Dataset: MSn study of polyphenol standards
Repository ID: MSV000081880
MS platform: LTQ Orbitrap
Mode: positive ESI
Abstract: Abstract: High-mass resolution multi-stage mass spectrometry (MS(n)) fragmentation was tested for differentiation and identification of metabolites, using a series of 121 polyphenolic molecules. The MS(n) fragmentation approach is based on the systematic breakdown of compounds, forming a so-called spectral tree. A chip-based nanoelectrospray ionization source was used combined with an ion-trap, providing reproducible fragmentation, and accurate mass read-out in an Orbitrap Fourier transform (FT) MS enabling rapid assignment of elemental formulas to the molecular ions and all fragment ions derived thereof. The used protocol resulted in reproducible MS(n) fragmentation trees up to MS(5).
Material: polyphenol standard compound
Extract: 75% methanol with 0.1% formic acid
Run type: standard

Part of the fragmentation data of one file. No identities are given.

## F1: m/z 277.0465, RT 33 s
| m/z | rel. int. |
|---|---|
| 123.0414 | 24 |
| 189.0885 | 91 |
| 208.9466 | 32 |
| 209.0786 | 32 |
| 217.1198 | 34 |
| 218.9366 | 23 |
| 219.0628 | 33 |
| 219.0992 | 61 |
| 230.9286 | 77 |
| 231.0992 | 50 |
| 235.1694 | 100 |
| 240.9184 | 82 |
| 259.0939 | 31 |
| 259.1302 | 34 |

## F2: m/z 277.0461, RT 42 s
| m/z | rel. int. |
|---|---|
| 123.0415 | 28 |
| 189.0884 | 95 |
| 208.9460 | 38 |
| 209.0783 | 42 |
| 217.1198 | 39 |
| 218.9364 | 26 |
| 219.0629 | 34 |
| 219.0991 | 61 |
| 230.9284 | 88 |
| 231.0991 | 53 |
| 235.1693 | 100 |
| 240.9182 | 92 |
| 259.0933 | 32 |
| 259.1306 | 41 |

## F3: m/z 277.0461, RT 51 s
| m/z | rel. int. |
|---|---|
| 189.0885 | 99 |
| 208.9463 | 31 |
| 209.0782 | 44 |
| 217.1200 | 36 |
| 218.9363 | 27 |
| 219.0630 | 29 |
| 219.0992 | 71 |
| 221.0448 | 31 |
| 230.9284 | 85 |
| 231.0992 | 48 |
| 235.1692 | 100 |
| 240.9182 | 85 |
| 259.0936 | 34 |
| 259.1305 | 37 |

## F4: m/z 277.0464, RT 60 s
| m/z | rel. int. |
|---|---|
| 123.0415 | 26 |
| 189.0884 | 91 |
| 208.9464 | 29 |
| 209.0784 | 35 |
| 217.1198 | 38 |
| 218.9366 | 25 |
| 219.0627 | 30 |
| 219.0991 | 62 |
| 230.9284 | 77 |
| 231.0989 | 45 |
| 235.1693 | 100 |
| 240.9185 | 78 |
| 259.0941 | 35 |
| 259.1304 | 36 |

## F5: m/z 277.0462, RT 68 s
| m/z | rel. int. |
|---|---|
| 189.0886 | 79 |
| 208.9466 | 23 |
| 209.0782 | 38 |
| 217.1196 | 35 |
| 218.9366 | 23 |
| 219.0630 | 29 |
| 219.0993 | 56 |
| 221.0445 | 26 |
| 230.9285 | 80 |
| 231.0994 | 49 |
| 235.1693 | 100 |
| 240.9184 | 83 |
| 259.0943 | 29 |
| 259.1305 | 35 |

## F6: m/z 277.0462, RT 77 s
| m/z | rel. int. |
|---|---|
| 123.0413 | 30 |
| 189.0884 | 99 |
| 209.0784 | 37 |
| 217.1198 | 36 |
| 218.9360 | 30 |
| 219.0624 | 34 |
| 219.0991 | 62 |
| 221.0448 | 23 |
| 230.9283 | 80 |
| 231.0990 | 57 |
| 235.1692 | 100 |
| 240.9182 | 77 |
| 259.0935 | 32 |
| 259.1302 | 43 |

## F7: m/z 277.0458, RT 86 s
| m/z | rel. int. |
|---|---|
| 123.0413 | 28 |
| 189.0883 | 97 |
| 208.9463 | 30 |
| 209.0783 | 35 |
| 217.1199 | 39 |
| 218.9360 | 27 |
| 219.0628 | 35 |
| 219.0988 | 66 |
| 230.9283 | 88 |
| 231.0991 | 55 |
| 235.1692 | 100 |
| 240.9182 | 96 |
| 259.0937 | 37 |
| 259.1304 | 46 |

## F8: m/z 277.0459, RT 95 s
| m/z | rel. int. |
|---|---|
| 189.0884 | 87 |
| 208.9464 | 28 |
| 209.0785 | 33 |
| 217.1198 | 33 |
| 218.9364 | 25 |
| 219.0625 | 31 |
| 219.0993 | 55 |
| 221.0450 | 27 |
| 230.9284 | 81 |
| 231.0991 | 48 |
| 235.1693 | 100 |
| 240.9182 | 78 |
| 259.0935 | 28 |
| 259.1303 | 34 |

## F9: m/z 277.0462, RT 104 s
| m/z | rel. int. |
|---|---|
| 189.0884 | 100 |
| 208.9465 | 35 |
| 209.0783 | 41 |
| 217.1198 | 38 |
| 218.9367 | 29 |
| 219.0627 | 34 |
| 219.0991 | 61 |
| 221.0446 | 28 |
| 230.9283 | 85 |
| 231.0990 | 51 |
| 235.1694 | 93 |
| 240.9182 | 86 |
| 259.0934 | 31 |
| 259.1301 | 33 |

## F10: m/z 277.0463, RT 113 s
| m/z | rel. int. |
|---|---|
| 123.0417 | 25 |
| 189.0884 | 93 |
| 208.9464 | 32 |
| 209.0783 | 42 |
| 217.1199 | 37 |
| 218.9366 | 27 |
| 219.0627 | 37 |
| 219.0991 | 67 |
| 230.9283 | 89 |
| 231.0991 | 50 |
| 235.1693 | 100 |
| 240.9182 | 90 |
| 259.0937 | 35 |
| 259.1301 | 40 |

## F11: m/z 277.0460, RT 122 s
| m/z | rel. int. |
|---|---|
| 123.0414 | 24 |
| 189.0883 | 92 |
| 208.9463 | 34 |
| 209.0780 | 35 |
| 217.1199 | 39 |
| 219.0623 | 32 |
| 219.0991 | 64 |
| 221.0449 | 27 |
| 230.9283 | 86 |
| 231.0987 | 44 |
| 235.1691 | 100 |
| 240.9182 | 83 |
| 259.0937 | 38 |
| 259.1301 | 41 |

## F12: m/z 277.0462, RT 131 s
| m/z | rel. int. |
|---|---|
| 123.0414 | 26 |
| 189.0885 | 85 |
| 208.9463 | 33 |
| 209.0786 | 35 |
| 217.1197 | 33 |
| 218.9363 | 30 |
| 219.0629 | 32 |
| 219.0991 | 53 |
| 230.9285 | 83 |
| 231.0990 | 49 |
| 235.1694 | 100 |
| 240.9184 | 82 |
| 259.0943 | 34 |
| 259.1305 | 39 |
